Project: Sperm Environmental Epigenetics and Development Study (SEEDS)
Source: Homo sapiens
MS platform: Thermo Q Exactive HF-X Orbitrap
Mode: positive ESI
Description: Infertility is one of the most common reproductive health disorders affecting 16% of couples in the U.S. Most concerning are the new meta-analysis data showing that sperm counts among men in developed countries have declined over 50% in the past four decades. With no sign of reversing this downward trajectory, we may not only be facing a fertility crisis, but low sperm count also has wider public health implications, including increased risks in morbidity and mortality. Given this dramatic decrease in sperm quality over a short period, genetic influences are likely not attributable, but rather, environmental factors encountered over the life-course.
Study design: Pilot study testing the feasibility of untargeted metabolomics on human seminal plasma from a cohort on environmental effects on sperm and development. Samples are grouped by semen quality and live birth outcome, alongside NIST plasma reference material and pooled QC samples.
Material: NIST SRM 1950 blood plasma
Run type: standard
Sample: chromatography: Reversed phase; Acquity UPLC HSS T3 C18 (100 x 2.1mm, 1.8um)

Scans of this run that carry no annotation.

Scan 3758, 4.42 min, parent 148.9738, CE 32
mass/charge: 84.9597,121.0292,111.0228,106.9921,121.0098,124.8304,93.0125,78.9977
I: 100,45,39,31,15,11,11,10

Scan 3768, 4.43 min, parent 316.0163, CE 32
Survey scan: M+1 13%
mass/charge: 287.9837,224.0258,206.0126,160.0086,269.9758,178.0190,302.0595,257.9840,180.0343,188.0028,162.0221,305.9940,65.9983
I: 100,46,44,20,19,17,16,14,14,13,13,12,7

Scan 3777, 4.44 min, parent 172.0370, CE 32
mass/charge: 158.0172,159.0134,129.9858,115.9704,79.9489,156.0012,144.0016,130.9821
I: 100,41,10,7,7,6,5,4

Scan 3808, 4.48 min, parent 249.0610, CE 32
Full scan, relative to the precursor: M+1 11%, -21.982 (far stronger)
mass/charge: 249.0609,117.9879,234.9512,174.9002,84.9593,192.9105,176.0726,216.9881
I: 100,2,2,2,1,1,1,1

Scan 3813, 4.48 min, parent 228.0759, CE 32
mass/charge: 183.9122,211.0561,183.0614,96.0057,168.9249,201.9240,203.9394,185.9274,213.9196,97.0088,186.9345,55.9346,213.9628,167.9178,196.9192,165.8990,182.0574,211.9921,77.9101,157.1415
I: 100,76,54,48,33,26,25,25,18,12,11,9,7,7,6,6,6,5,4,4

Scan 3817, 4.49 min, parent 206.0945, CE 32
mass/charge: 189.0741,147.0635,146.0604,145.0843,160.0953,188.0714
I: 100,44,12,8,7,4

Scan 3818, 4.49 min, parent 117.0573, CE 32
mass/charge: 84.9598,117.0565,100.1126,72.0811,71.9520
I: 100,25,7,5,5

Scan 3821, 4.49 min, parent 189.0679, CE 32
mass/charge: 147.0635,145.0842,146.0603,119.0687,171.0637,118.0641,144.0783
I: 100,22,22,18,8,6,5

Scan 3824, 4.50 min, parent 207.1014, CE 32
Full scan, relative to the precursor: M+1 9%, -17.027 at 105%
mass/charge: 190.0764,148.0659,146.0600,147.0636,189.0735,146.0870,144.0808
I: 100,30,13,13,5,4,4

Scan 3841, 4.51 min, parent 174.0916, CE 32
mass/charge: 160.0142,159.0141,174.0906,131.9820,161.0110,157.9985,117.9663,116.9660,145.9683,81.9451,130.9818,145.9945
I: 100,11,10,8,7,6,6,6,5,5,4,4

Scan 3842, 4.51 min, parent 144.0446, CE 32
mass/charge: 84.9597,117.0699,144.0427
I: 100,85,43

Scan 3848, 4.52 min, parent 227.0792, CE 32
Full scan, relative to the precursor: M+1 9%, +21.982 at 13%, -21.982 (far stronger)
mass/charge: 227.0812,210.9904,183.9120,210.0522,90.9764,185.9278,192.9801,186.0640,212.9556
I: 100,45,45,35,31,17,16,12,12

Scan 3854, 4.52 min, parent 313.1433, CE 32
mass/charge: 299.0618,281.0514,91.0545,283.0321,149.0240,297.0469
I: 100,22,19,15,9,7

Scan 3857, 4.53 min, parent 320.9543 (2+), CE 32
mass/charge: 290.9299,397.7599,299.9352,405.0053,87.5562,190.8716,218.8689
I: 100,86,85,81,80,75,71

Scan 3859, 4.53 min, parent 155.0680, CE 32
mass/charge: 113.0190,141.0136,90.9033,122.9293,140.9402,108.9593,106.9437,123.0031,95.0084,99.0036,93.9358
I: 100,52,38,29,28,17,16,13,10,9,9

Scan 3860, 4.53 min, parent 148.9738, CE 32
mass/charge: 84.9601,121.0289,106.9926,111.0238,78.9971,93.0130,121.0094
I: 100,51,50,42,22,18,17

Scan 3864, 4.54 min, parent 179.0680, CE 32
mass/charge: 84.9598,161.0119,179.0669,132.9591,133.0170,118.9429,104.9632,90.9478,72.9371,150.9689,132.9799,136.9533,102.9700,115.0074,74.9532,116.9625,104.9845,56.9653,56.9426,151.0286,88.9323,164.9499,88.9687,146.9724,122.9753,86.9533,100.9330,160.9623
I: 100,72,31,29,28,26,24,22,22,16,14,13,12,11,10,10,10,9,8,7,6,6,6,5,5,4,4,4

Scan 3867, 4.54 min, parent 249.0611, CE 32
mass/charge: 234.9517,249.0617,84.9596,174.9007,204.9843,192.9115,234.9992,220.9064,202.8953,216.9401,156.8885,140.9065,116.0122,67.8944,126.9449
I: 100,43,30,24,16,15,11,10,9,8,8,7,7,6,6

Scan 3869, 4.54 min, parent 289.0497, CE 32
mass/charge: 90.9767,261.0554,278.8823
I: 100,55,31

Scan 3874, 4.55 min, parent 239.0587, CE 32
mass/charge: 225.0480,227.0260,224.9688,224.9265,209.0660,206.9611,211.0301,84.9594,176.9500,194.9603,208.9757,227.0719,73.0465,220.9778,207.0317,75.0439,162.8983,209.9588,190.9694,113.9559
I: 100,26,17,12,12,11,10,9,9,9,8,8,8,7,7,6,5,5,4,4

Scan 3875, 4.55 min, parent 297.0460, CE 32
mass/charge: 283.0304,281.0513,297.0459,266.9958,265.0200,73.0468,225.0434,91.0570,285.0449,248.9892
I: 100,90,66,33,31,21,14,10,6,5

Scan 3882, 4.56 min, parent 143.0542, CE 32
mass/charge: 98.9595,84.9603,125.0232,118.9545,69.0334,82.9327,132.9788,98.0596,84.9437,128.9867,98.0966
I: 100,79,77,76,65,54,49,43,41,41,37

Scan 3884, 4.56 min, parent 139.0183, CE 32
mass/charge: 95.0856,121.1017,83.0491,93.0706,74.0965,88.9527
I: 100,99,98,58,53,50

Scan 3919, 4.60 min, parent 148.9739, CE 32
mass/charge: 84.9600,106.9920,111.0234,121.0285,121.0099,139.0172,93.0127
I: 100,30,28,26,12,11,10

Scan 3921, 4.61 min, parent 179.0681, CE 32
mass/charge: 84.9598,161.0124,132.9588,179.0669,133.0167,118.9431,104.9633,90.9478,72.9374,150.9683,132.9799,102.9697,136.9527,116.9631,115.0066,74.9528,104.9846,56.9653,151.0290,88.9685,56.9426,88.9324,102.9476,122.9745,146.9737,164.9485
I: 100,66,32,32,29,27,22,21,21,16,15,12,12,11,11,10,10,9,8,7,6,6,5,4,4,4

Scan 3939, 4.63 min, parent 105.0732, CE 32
mass/charge: 72.9372,90.9478,91.0575,73.0466,56.9425,102.9479,105.0699,86.9535
I: 100,37,12,11,11,11,9,9

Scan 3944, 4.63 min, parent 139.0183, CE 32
mass/charge: 95.0859,83.0495,121.1025,93.0702,88.9521,121.0307
I: 100,85,72,45,44,43

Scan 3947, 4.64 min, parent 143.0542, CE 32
mass/charge: 118.9548,98.9598,84.9596,125.0232,98.0600,133.9417,97.0642,69.0344
I: 100,85,59,59,47,38,32,29

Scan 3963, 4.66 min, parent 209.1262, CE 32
mass/charge: 209.1251,176.9837,158.9725,130.9784,114.9840,84.9595,132.9945,90.9474,183.9112,116.9625,148.9898,72.9370,105.9331,122.0595,69.0801
I: 100,15,5,4,3,3,2,2,2,2,1,1,1,1,1

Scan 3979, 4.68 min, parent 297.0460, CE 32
mass/charge: 283.0304,281.0510,297.0444,265.0195,266.9949,73.0467,225.0422,285.0463,91.0570,248.9888
I: 100,90,65,31,30,21,15,7,7,6

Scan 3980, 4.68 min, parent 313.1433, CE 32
mass/charge: 299.0614,281.0510,91.0544,283.0330,149.0239,265.0218,297.0438
I: 100,20,18,14,10,5,5

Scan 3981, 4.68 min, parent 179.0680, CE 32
mass/charge: 84.9597,161.0122,179.0658,132.9583,133.0167,118.9431,104.9637,72.9373,90.9477,132.9791,102.9698,136.9530,150.9684,115.0066,74.9525,56.9651,104.9840,116.9635,151.0275,56.9422,88.9318,147.0452,164.9485,103.9394,160.9610
I: 100,70,38,33,30,25,23,21,20,14,13,13,12,11,10,10,9,8,8,8,7,6,5,4,4

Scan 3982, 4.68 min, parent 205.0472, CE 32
mass/charge: 188.0706,190.9965,146.0600,172.9857,205.0488,187.0014,144.0815,149.0238,159.0914,175.0011,176.9806,118.0653,156.9921,158.9704,191.0362
I: 100,82,57,18,16,10,9,8,8,6,6,4,4,4,4

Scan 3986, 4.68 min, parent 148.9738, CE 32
mass/charge: 84.9598,121.0285,106.9918,111.0236,121.0087,93.0130,125.0025
I: 100,40,33,22,19,13,12

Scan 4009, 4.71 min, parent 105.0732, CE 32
mass/charge: 72.9372,90.9478,56.9425,73.0469,91.0576,105.0707,102.9479,86.9531,55.9352
I: 100,34,11,11,11,11,9,9,5

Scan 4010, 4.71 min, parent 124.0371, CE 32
mass/charge: 124.0387,111.0234,96.0426,92.9010,112.0386,93.0117,97.0070,82.0730,59.9305,97.0277
I: 100,53,18,15,10,10,9,4,3,3

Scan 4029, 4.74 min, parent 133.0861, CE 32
mass/charge: 56.9425,104.9634,74.9529,118.9427,88.9684,86.9529,72.9372,90.9476,100.9317,102.9478,86.0965,88.9322,89.9401,119.0195
I: 100,87,67,60,54,49,44,35,32,22,21,17,6,4

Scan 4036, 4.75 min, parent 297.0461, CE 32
mass/charge: 283.0300,281.0508,297.0446,266.9949,265.0193,73.0469,225.0432,285.0512,91.0572,248.9908
I: 100,82,60,32,31,21,12,8,7,5

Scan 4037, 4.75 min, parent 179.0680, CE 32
mass/charge: 84.9597,161.0119,179.0671,133.0173,132.9576,118.9427,104.9637,90.9477,72.9372,132.9804,102.9697,150.9677,136.9525,115.0073,151.0295,74.9528,56.9653,104.9846,116.9638,56.9427,146.9707,88.9322,88.9685,102.9479,164.9812,86.9539
I: 100,78,40,34,27,27,26,25,23,16,15,14,12,12,12,11,11,10,8,7,5,5,5,4,4,4

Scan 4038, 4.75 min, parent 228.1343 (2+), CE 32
mass/charge: 228.1344,183.9122,203.9383,201.9224,86.0965,185.9283,168.9248,172.0720,213.9222,229.9994,186.9358,196.9203,229.9176,55.9346,167.9184,213.9614,219.9317,165.9012,126.0665,87.0553
I: 100,40,16,13,13,11,10,9,8,5,4,4,4,3,3,2,2,2,2,2
